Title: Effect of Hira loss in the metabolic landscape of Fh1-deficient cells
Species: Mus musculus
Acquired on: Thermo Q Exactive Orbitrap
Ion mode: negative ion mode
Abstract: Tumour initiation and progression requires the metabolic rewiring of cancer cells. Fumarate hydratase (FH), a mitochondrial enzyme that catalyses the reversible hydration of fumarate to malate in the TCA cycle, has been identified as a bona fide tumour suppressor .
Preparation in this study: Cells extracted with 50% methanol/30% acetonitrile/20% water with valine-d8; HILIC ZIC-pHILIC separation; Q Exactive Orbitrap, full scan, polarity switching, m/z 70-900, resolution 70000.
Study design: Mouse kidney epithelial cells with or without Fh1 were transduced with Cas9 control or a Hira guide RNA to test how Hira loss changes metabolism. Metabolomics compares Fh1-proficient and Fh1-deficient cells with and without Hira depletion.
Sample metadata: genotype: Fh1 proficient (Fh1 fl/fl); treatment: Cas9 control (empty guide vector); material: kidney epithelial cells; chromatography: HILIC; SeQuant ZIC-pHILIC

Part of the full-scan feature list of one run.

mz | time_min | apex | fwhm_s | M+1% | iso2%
74.530 | 8.66 | 6.4e5 | 15 | - | -
280.104 | 8.66 | 6.3e5 | 14 | - | -
239.060 | 8.66 | 1.7e5 | 71 | - | -
322.096 | 8.66 | 1.5e5 | 9 | - | -
461.161 | 8.66 | 1.4e5 | 45 | - | -
212.055 | 8.66 | 1.3e5 | 17 | - | -
419.012 | 8.66 | 1.3e5 | 10 | - | -
184.109 | 8.66 | 1.3e5 | 69 | - | -
375.155 | 8.68 | 6.7e5 | 13 | 18 | -
205.053 | 8.68 | 3.5e5 | 44 | - | -
188.093 | 8.68 | 2.3e5 | 35 | - | -
312.114 | 8.68 | 2.2e5 | 15 | - | -
326.125 | 8.68 | 1.6e5 | 16 | - | -
199.098 | 8.68 | 1.5e5 | 35 | - | -
311.169 | 8.68 | 1.4e5 | 6 | - | -
522.200 | 8.68 | 1.4e5 | 17 | - | -
586.243 | 8.68 | 1.3e5 | 13 | - | -
158.044 | 8.68 | 1.2e5 | 13 | - | -
358.082 | 8.68 | 1.1e5 | 10 | - | -
557.171 | 8.68 | 9.4e4 | 13 | - | -
298.097 | 8.70 | 4.9e5 | 17 | - | -
91.778 | 8.70 | 4.0e5 | 31 | - | -
298.101 | 8.70 | 3.9e5 | 7 | - | -
119.048 | 8.70 | 3.7e5 | 13 | - | -
486.165 | 8.70 | 3.2e5 | 14 | - | -
245.096 | 8.70 | 2.7e5 | 9 | - | -
274.178 | 8.70 | 2.3e5 | 12 | - | -
242.104 | 8.70 | 2.2e5 | 42 | - | -
330.123 | 8.70 | 1.9e5 | 35 | - | -
386.183 | 8.70 | 1.8e5 | 32 | - | -
342.135 | 8.70 | 1.7e5 | 16 | - | -
127.898 | 8.70 | 1.6e5 | 17 | - | -
307.085 | 8.70 | 1.6e5 | 31 | - | -
468.154 | 8.70 | 1.5e5 | 7 | - | -
196.029 | 8.70 | 1.4e5 | 12 | - | -
454.242 | 8.70 | 1.4e5 | 12 | - | -
307.167 | 8.70 | 1.3e5 | 7 | - | -
140.035 | 8.70 | 1.2e5 | 9 | - | -
541.072 | 8.70 | 1.2e5 | 9 | - | -
99.022 | 8.70 | 1.1e5 | 14 | - | -
140.987 | 8.70 | 1.0e5 | 5 | - | -
131.035 | 8.72 | 8.7e5 | 58 | - | -
277.034 | 8.72 | 5.3e5 | 36 | - | -
118.045 | 8.72 | 3.4e5 | 15 | - | -
214.072 | 8.72 | 1.7e5 | 6 | - | -
397.117 | 8.72 | 1.6e5 | 10 | - | -
177.041 | 8.72 | 1.6e5 | 21 | - | -
195.042 | 8.72 | 1.3e5 | 15 | - | -
118.043 | 8.72 | 9.7e4 | 15 | - | -
385.117 | 8.74 | 4.8e5 | 26 | - | -
222.062 | 8.74 | 4.3e5 | 43 | - | -
221.119 | 8.74 | 2.3e5 | 113 | - | -
201.041 | 8.74 | 1.7e5 | 15 | - | -
272.115 | 8.74 | 1.5e5 | 5 | - | -
402.089 | 8.74 | 1.1e5 | 14 | - | -
369.111 | 8.76 | 1.2e6 | 28 | 16 | -
124.007 | 8.76 | 9.9e5 | 3 | - | -
244.120 | 8.76 | 3.3e5 | 39 | - | -
125.025 | 8.76 | 2.6e5 | 50 | - | -
384.120 | 8.76 | 1.4e5 | 30 | - | -
399.132 | 8.76 | 1.3e5 | 8 | - | -
149.097 | 8.76 | 1.3e5 | 20 | - | -
118.059 | 8.76 | 1.1e5 | 9 | - | -
247.138 | 8.76 | 1.0e5 | 45 | - | -
85.029 | 8.78 | 7.9e5 | 31 | - | -
382.105 | 8.78 | 6.9e5 | 21 | - | -
118.056 | 8.78 | 4.6e5 | 16 | - | -
80.917 | 8.78 | 3.4e5 | 20 | - | -
140.011 | 8.78 | 1.7e5 | 48 | - | -
647.248 | 8.78 | 1.6e5 | 8 | - | -
391.149 | 8.78 | 1.6e5 | 14 | - | -
375.115 | 8.78 | 1.1e5 | 10 | - | -
277.087 | 8.78 | 1.0e5 | 13 | - | -
548.174 | 8.80 | 1.1e6 | 28 | 21 | -
72.993 | 8.80 | 2.1e5 | 43 | - | -
271.083 | 8.80 | 1.4e5 | 9 | - | -
312.146 | 8.80 | 1.0e5 | 6 | - | -
360.123 | 8.82 | 2.8e5 | 14 | 33 | -
185.155 | 8.82 | 2.0e5 | 66 | - | -
225.062 | 8.82 | 1.3e5 | 13 | - | -
270.101 | 8.82 | 1.1e5 | 52 | - | -
166.062 | 8.82 | 1.1e5 | 5 | - | -
391.066 | 8.82 | 9.8e4 | 8 | - | -
121.041 | 8.82 | 9.6e4 | 15 | - | -
277.109 | 8.82 | 9.2e4 | 23 | - | -
189.132 | 8.82 | 8.9e4 | 12 | - | -
123.902 | 8.84 | 7.3e5 | 67 | - | -
191.020 | 8.84 | 2.2e5 | 14 | - | -
139.052 | 8.84 | 1.4e5 | 7 | - | -
418.191 | 8.84 | 1.1e5 | 8 | - | -
218.079 | 8.84 | 1.0e5 | 13 | - | -
125.097 | 8.84 | 9.7e4 | 12 | - | -
566.247 | 8.84 | 9.0e4 | 31 | - | -
87.009 | 8.85 | 9.8e5 | 33 | - | -
310.115 | 8.85 | 4.8e5 | 7 | - | -
211.002 | 8.85 | 2.3e5 | 10 | - | -
99.045 | 8.85 | 1.3e5 | 12 | - | -
169.850 | 8.85 | 8.8e4 | 9 | - | -
308.099 | 8.87 | 9.5e5 | 20 | - | -
555.156 | 8.87 | 3.6e5 | 30 | - | -
299.025 | 8.87 | 9.3e4 | 16 | - | -
169.066 | 8.87 | 8.8e4 | 10 | - | -
96.970 | 8.89 | 7.4e5 | 9 | - | -
80.965 | 8.89 | 3.8e5 | 157 | - | -
297.973 | 8.89 | 3.5e5 | 8 | - | -
436.114 | 8.89 | 2.2e5 | 15 | - | -
206.011 | 8.89 | 1.5e5 | 10 | - | -
290.089 | 8.89 | 1.4e5 | 8 | - | -
102.028 | 8.89 | 1.2e5 | 12 | - | -
492.122 | 8.91 | 3.5e5 | 11 | - | -
83.014 | 8.91 | 2.4e5 | 46 | - | -
99.009 | 8.91 | 1.6e5 | 17 | - | -
154.088 | 8.91 | 1.6e5 | 13 | - | -
188.057 | 8.91 | 9.8e4 | 8 | - | -
93.010 | 8.91 | 9.6e4 | 15 | - | -
382.049 | 8.93 | 6.0e5 | 12 | - | -
415.104 | 8.93 | 2.0e5 | 7 | - | -
554.160 | 8.93 | 1.9e5 | 15 | - | -
329.125 | 8.93 | 1.8e5 | 47 | - | -
585.126 | 8.93 | 1.4e5 | 7 | - | -
309.103 | 8.93 | 1.4e5 | 12 | - | -
227.202 | 8.93 | 1.4e5 | 5 | - | -
177.092 | 8.93 | 1.0e5 | 24 | - | -
124.116 | 8.93 | 9.4e4 | 15 | - | -
353.090 | 8.95 | 1.8e5 | 16 | - | -
756.155 | 8.95 | 1.4e5 | 7 | - | -
78.959 | 8.95 | 1.1e5 | 9 | - | -
491.125 | 8.95 | 1.1e5 | 8 | - | -
251.026 | 8.95 | 1.0e5 | 8 | - | -
79.957 | 8.97 | 7.0e5 | 11 | - | -
79.956 | 8.97 | 4.4e5 | 9 | - | -
194.050 | 8.97 | 2.5e5 | 17 | - | -
124.018 | 8.97 | 2.4e5 | 9 | - | -
106.981 | 8.97 | 1.9e5 | 14 | - | -
97.030 | 8.97 | 1.3e5 | 21 | - | -
125.004 | 8.99 | 7.5e5 | 8 | - | -
499.053 | 8.99 | 6.7e5 | 7 | - | -
297.048 | 8.99 | 2.0e5 | 117 | - | -
624.067 | 8.99 | 1.6e5 | 7 | - | -
94.038 | 8.99 | 1.1e5 | 10 | - | -
413.136 | 8.99 | 1.1e5 | 11 | - | -
271.005 | 9.01 | 5.1e5 | 14 | - | -
286.061 | 9.01 | 4.3e5 | 14 | - | -
505.108 | 9.01 | 2.2e5 | 6 | - | -
433.114 | 9.01 | 2.1e5 | 11 | - | -
228.052 | 9.01 | 1.6e5 | 8 | - | -
205.160 | 9.01 | 1.5e5 | 6 | - | -
100.040 | 9.01 | 1.2e5 | 6 | - | -
506.126 | 9.03 | 7.3e5 | 10 | 20 | -
631.142 | 9.03 | 3.6e5 | 10 | - | -
156.013 | 9.03 | 2.8e5 | 77 | 16 | -
141.020 | 9.03 | 2.7e5 | 91 | - | -
306.087 | 9.03 | 2.4e5 | 21 | - | -
164.000 | 9.03 | 1.7e5 | 11 | - | -
124.014 | 9.05 | 6.5e5 | 15 | - | -
123.972 | 9.05 | 4.5e5 | 9 | - | -
75.009 | 9.05 | 4.1e5 | 88 | - | -
125.901 | 9.05 | 2.5e5 | 9 | - | -
637.196 | 9.05 | 1.5e5 | 9 | - | -
128.008 | 9.05 | 1.2e5 | 11 | - | -
99.022 | 9.05 | 1.1e5 | 10 | - | -
78.958 | 9.07 | 1.6e5 | 5 | - | -
74.991 | 9.07 | 1.6e5 | 10 | - | -
277.059 | 9.07 | 1.3e5 | 7 | - | -
121.030 | 9.08 | 1.2e6 | 394 | - | -
436.160 | 9.08 | 1.2e6 | 25 | 18 | -
328.117 | 9.08 | 7.2e5 | 15 | - | -
268.105 | 9.08 | 5.9e5 | 6 | - | -
112.052 | 9.08 | 3.4e5 | 23 | - | -
346.128 | 9.08 | 3.0e5 | 13 | - | -
189.077 | 9.08 | 2.4e5 | 44 | - | -
282.099 | 9.08 | 2.4e5 | 17 | - | -
364.093 | 9.08 | 1.7e5 | 9 | - | -
166.023 | 9.08 | 1.6e5 | 11 | - | -
102.038 | 9.08 | 1.5e5 | 7 | - | -
263.071 | 9.08 | 1.1e5 | 13 | - | -
96.970 | 9.10 | 9.2e5 | 8 | - | -
123.902 | 9.10 | 7.6e5 | 9 | - | -
227.093 | 9.10 | 3.8e5 | 39 | - | -
216.088 | 9.10 | 3.2e5 | 47 | - | -
125.900 | 9.10 | 3.0e5 | 13 | - | -
164.036 | 9.10 | 2.9e5 | 38 | - | -
225.077 | 9.10 | 2.2e5 | 46 | - | -
219.171 | 9.10 | 1.7e5 | 21 | - | -
152.044 | 9.10 | 1.7e5 | 9 | - | -
376.138 | 9.10 | 1.6e5 | 8 | - | -
693.263 | 9.10 | 1.5e5 | 11 | - | -
174.049 | 9.10 | 1.3e5 | 10 | - | -
89.037 | 9.10 | 1.3e5 | 8 | - | -
139.052 | 9.10 | 1.2e5 | 11 | - | -
133.014 | 9.10 | 1.2e5 | 15 | - | -
272.115 | 9.10 | 1.0e5 | 39 | - | -
320.093 | 9.10 | 1.0e5 | 8 | - | -
316.117 | 9.12 | 6.9e5 | 17 | - | -
341.151 | 9.12 | 4.7e5 | 13 | 13 | -
638.215 | 9.12 | 4.4e5 | 9 | 28 | -
215.093 | 9.12 | 3.1e5 | 42 | - | -
116.035 | 9.12 | 2.6e5 | 18 | - | -
181.062 | 9.12 | 1.5e5 | 36 | - | -
86.025 | 9.12 | 1.4e5 | 43 | - | -
